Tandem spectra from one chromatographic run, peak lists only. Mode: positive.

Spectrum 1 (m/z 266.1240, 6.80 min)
peak(150.0779, 75); peak(159.0137, 26); peak(201.0606, 95); peak(223.0812, 102); peak(225.0971, 264); peak(241.0922, 199); peak(243.1077, 1000); peak(253.1032, 56)

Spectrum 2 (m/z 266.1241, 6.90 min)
peak(150.0781, 24); peak(159.0142, 22); peak(201.0608, 93); peak(223.0817, 106); peak(225.0972, 248); peak(241.0924, 204); peak(243.1079, 1000); peak(253.1035, 62)

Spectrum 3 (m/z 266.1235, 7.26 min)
peak(159.0136, 25); peak(201.0609, 93); peak(223.0815, 110); peak(225.0971, 261); peak(241.0923, 213); peak(243.1078, 1000); peak(253.1033, 68)

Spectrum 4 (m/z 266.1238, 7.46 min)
peak(159.0139, 27); peak(201.0607, 92); peak(223.0817, 115); peak(225.0972, 262); peak(241.0924, 223); peak(243.1078, 1000); peak(253.1036, 70)

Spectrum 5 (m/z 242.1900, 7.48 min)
peak(114.0915, 132); peak(129.1025, 407); peak(198.1606, 1000); peak(224.1762, 21)

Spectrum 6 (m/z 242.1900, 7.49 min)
peak(114.0913, 124); peak(129.1023, 410); peak(198.1603, 1000); peak(224.1760, 22)

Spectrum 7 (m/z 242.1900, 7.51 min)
peak(114.0916, 129); peak(129.1026, 421); peak(198.1608, 1000); peak(224.1764, 23)

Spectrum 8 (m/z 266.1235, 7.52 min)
peak(159.0132, 28); peak(201.0598, 96); peak(223.0807, 109); peak(225.0963, 264); peak(241.0913, 223); peak(243.1068, 1000); peak(253.1024, 63)

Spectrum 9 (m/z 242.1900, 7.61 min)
peak(114.0918, 136); peak(129.1028, 419); peak(153.0530, 22); peak(197.1008, 40); peak(198.1610, 1000); peak(198.1844, 27); peak(200.1482, 29); peak(212.1040, 97); peak(224.0901, 30); peak(224.1763, 23)

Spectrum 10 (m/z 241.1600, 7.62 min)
peak(111.0912, 26); peak(112.0752, 28); peak(122.0965, 175); peak(123.0804, 34); peak(128.1070, 375); peak(140.1071, 156); peak(144.1020, 127); peak(164.1072, 93); peak(168.1024, 29); peak(181.1335, 131); peak(182.1180, 90); peak(196.0970, 1000); peak(196.1309, 25); peak(199.1442, 726); peak(209.1280, 47); peak(213.1592, 26); peak(223.1076, 42); peak(223.1439, 74)

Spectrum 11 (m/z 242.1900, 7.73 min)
peak(114.0916, 111); peak(129.1026, 411); peak(153.0527, 24); peak(198.1607, 1000); peak(198.1833, 28); peak(224.0900, 34); peak(224.1762, 23)

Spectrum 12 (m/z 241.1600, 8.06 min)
peak(111.0912, 21); peak(112.0757, 50); peak(122.0964, 253); peak(123.0803, 60); peak(130.0864, 21); peak(140.1071, 302); peak(152.0704, 112); peak(164.1070, 146); peak(181.0968, 22); peak(181.1337, 268); peak(182.1175, 219); peak(199.0450, 29); peak(199.1442, 1000); peak(209.0918, 23); peak(209.1283, 30); peak(223.1075, 152); peak(223.1441, 116)

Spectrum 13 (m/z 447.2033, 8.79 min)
peak(155.0016, 59); peak(158.0259, 134); peak(175.0283, 99); peak(185.0344, 43); peak(199.0643, 70); peak(200.0602, 34); peak(224.0969, 186); peak(226.1119, 1000); peak(242.8879, 33); peak(272.1172, 766); peak(300.1114, 85); peak(301.0980, 52); peak(316.1067, 133); peak(317.1156, 116); peak(343.1297, 53); peak(386.1844, 216); peak(403.1668, 45); peak(403.2110, 768)

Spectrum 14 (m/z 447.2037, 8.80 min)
peak(157.0185, 60); peak(158.0265, 124); peak(175.0297, 113); peak(182.0511, 64); peak(199.0652, 75); peak(200.0616, 45); peak(201.0332, 44); peak(224.0971, 174); peak(226.1129, 1000); peak(272.1187, 733); peak(300.1141, 104); peak(316.1079, 139); peak(317.1153, 123); peak(343.1335, 86); peak(357.2061, 54); peak(386.1861, 253); peak(403.1689, 47); peak(403.2130, 676)

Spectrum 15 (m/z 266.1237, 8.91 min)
peak(159.0138, 29); peak(201.0609, 94); peak(223.0813, 90); peak(225.0970, 251); peak(241.0921, 199); peak(243.1076, 1000); peak(253.1032, 50)

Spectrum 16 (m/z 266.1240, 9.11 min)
peak(159.0136, 21); peak(201.0603, 94); peak(223.0807, 103); peak(225.0966, 275); peak(241.0916, 209); peak(243.1071, 1000); peak(253.1030, 58)

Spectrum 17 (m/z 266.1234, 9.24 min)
peak(201.0606, 102); peak(223.0813, 113); peak(225.0968, 260); peak(241.0919, 213); peak(243.1075, 1000); peak(253.1029, 55)

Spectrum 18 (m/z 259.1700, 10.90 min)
peak(122.0968, 33); peak(123.0808, 57); peak(130.0872, 62); peak(140.1069, 224); peak(149.9733, 35); peak(164.0350, 36); peak(165.0240, 204); peak(182.1183, 237); peak(189.0760, 39); peak(193.1671, 39); peak(199.1441, 465); peak(213.1043, 39); peak(217.9405, 316); peak(225.1607, 101); peak(235.9526, 125); peak(241.0976, 35); peak(241.1550, 1000); peak(251.1428, 32)

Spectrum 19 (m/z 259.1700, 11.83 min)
peak(120.0624, 32); peak(122.0959, 40); peak(130.0865, 92); peak(133.8262, 36); peak(136.1815, 33); peak(137.8936, 30); peak(140.1069, 258); peak(156.1021, 58); peak(165.0228, 178); peak(182.1166, 231); peak(190.2055, 43); peak(199.1439, 564); peak(217.9398, 382); peak(225.1602, 91); peak(227.1194, 64); peak(235.9505, 170); peak(241.0975, 59); peak(241.1544, 1000)

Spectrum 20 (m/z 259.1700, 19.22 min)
peak(122.0959, 26); peak(130.0862, 68); peak(140.1068, 192); peak(164.1065, 26); peak(165.0233, 68); peak(175.0904, 27); peak(176.0936, 121); peak(177.0851, 1000); peak(182.1171, 185); peak(199.1439, 386); peak(200.1279, 27); peak(217.9399, 358); peak(223.1437, 31); peak(225.1590, 42); peak(235.9504, 123); peak(241.1546, 845); peak(241.1997, 72); peak(242.1382, 30)

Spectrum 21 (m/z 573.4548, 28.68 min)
peak(179.0004, 670); peak(180.9796, 209); peak(192.9797, 240); peak(194.9954, 1000); peak(196.9746, 294); peak(210.9903, 708); peak(229.0008, 470); peak(235.0630, 307); peak(249.0785, 330); peak(251.0580, 320); peak(253.0735, 232); peak(265.0736, 229); peak(267.0891, 448); peak(283.0838, 240); peak(417.2658, 306); peak(431.2798, 219); peak(435.2765, 406); peak(449.2927, 325)

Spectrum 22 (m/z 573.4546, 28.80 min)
peak(179.0010, 713); peak(180.9801, 190); peak(192.9801, 217); peak(194.9959, 1000); peak(196.9752, 244); peak(210.9907, 751); peak(229.0013, 345); peak(235.0636, 323); peak(249.0792, 373); peak(251.0583, 293); peak(253.0740, 220); peak(265.0742, 225); peak(267.0897, 419); peak(283.0848, 206); peak(417.2665, 302); peak(433.2622, 176); peak(435.2774, 373); peak(449.2945, 268)

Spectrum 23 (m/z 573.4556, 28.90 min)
peak(179.0012, 632); peak(180.9805, 196); peak(192.9802, 232); peak(194.9962, 1000); peak(196.9755, 270); peak(210.9911, 683); peak(229.0016, 384); peak(235.0639, 332); peak(249.0795, 313); peak(251.0587, 310); peak(253.0747, 225); peak(265.0747, 244); peak(267.0902, 422); peak(283.0853, 216); peak(417.2678, 314); peak(433.2628, 190); peak(435.2783, 390); peak(449.2961, 256)

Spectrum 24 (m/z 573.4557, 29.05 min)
peak(179.0007, 666); peak(180.9799, 189); peak(192.9800, 188); peak(194.9955, 1000); peak(196.9749, 234); peak(210.9904, 703); peak(229.0008, 364); peak(235.0633, 346); peak(249.0789, 319); peak(251.0581, 271); peak(253.0736, 220); peak(265.0736, 216); peak(267.0892, 360); peak(283.0842, 233); peak(417.2661, 327); peak(431.2816, 176); peak(435.2768, 390); peak(449.2939, 268)

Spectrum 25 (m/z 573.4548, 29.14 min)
peak(179.0009, 651); peak(180.9801, 211); peak(192.9800, 235); peak(194.9958, 1000); peak(196.9750, 258); peak(210.9908, 822); peak(229.0013, 399); peak(235.0636, 331); peak(249.0793, 283); peak(251.0582, 336); peak(253.0742, 236); peak(265.0742, 244); peak(267.0539, 184); peak(267.0897, 450); peak(417.2666, 297); peak(433.2623, 184); peak(435.2772, 368); peak(449.2948, 255)

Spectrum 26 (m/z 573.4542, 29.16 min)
peak(179.0005, 647); peak(180.9797, 222); peak(192.9796, 234); peak(194.9953, 1000); peak(196.9746, 240); peak(210.9902, 688); peak(229.0007, 374); peak(235.0630, 337); peak(249.0785, 312); peak(251.0576, 282); peak(253.0731, 240); peak(265.0738, 200); peak(267.0891, 440); peak(283.0840, 214); peak(417.2659, 283); peak(433.2607, 202); peak(435.2762, 366); peak(449.2941, 246)

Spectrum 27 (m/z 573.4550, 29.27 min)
peak(179.0007, 667); peak(180.9799, 197); peak(192.9798, 227); peak(194.9956, 1000); peak(196.9749, 281); peak(210.9905, 729); peak(229.0011, 392); peak(235.0631, 347); peak(249.0790, 338); peak(251.0581, 330); peak(253.0740, 239); peak(265.0740, 232); peak(267.0895, 458); peak(283.0846, 232); peak(417.2662, 312); peak(433.2611, 235); peak(435.2771, 383); peak(449.2951, 289)

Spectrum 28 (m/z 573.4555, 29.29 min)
peak(179.0011, 598); peak(180.9803, 191); peak(192.9803, 245); peak(194.9960, 1000); peak(196.9754, 225); peak(210.9910, 782); peak(229.0013, 385); peak(235.0637, 344); peak(249.0795, 339); peak(251.0585, 318); peak(253.0744, 246); peak(265.0743, 221); peak(267.0901, 442); peak(283.0849, 268); peak(417.2670, 295); peak(433.2622, 216); peak(435.2777, 406); peak(449.2965, 231)

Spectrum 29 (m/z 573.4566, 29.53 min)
peak(179.0014, 339); peak(180.9805, 109); peak(192.9805, 122); peak(194.9963, 543); peak(196.9756, 150); peak(210.9912, 395); peak(229.0017, 198); peak(235.0641, 178); peak(249.0798, 184); peak(251.0591, 147); peak(253.0747, 123); peak(265.0747, 115); peak(267.0905, 234); peak(417.2680, 156); peak(433.2626, 101); peak(435.2784, 199); peak(449.2964, 117); peak(556.4145, 1000)

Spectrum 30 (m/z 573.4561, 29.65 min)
peak(179.0013, 658); peak(180.9806, 204); peak(192.9807, 240); peak(194.9962, 1000); peak(196.9754, 273); peak(210.9912, 696); peak(229.0017, 392); peak(235.0639, 330); peak(249.0796, 350); peak(251.0588, 314); peak(253.0747, 214); peak(265.0746, 216); peak(267.0904, 434); peak(283.0852, 203); peak(417.2677, 319); peak(435.2780, 341); peak(449.2957, 299); peak(556.4147, 927)

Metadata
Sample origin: Actinomycetes
Extract: dichloromethane/methanol
Study: T ISH SEVEN STRAIN MODELLING
Repository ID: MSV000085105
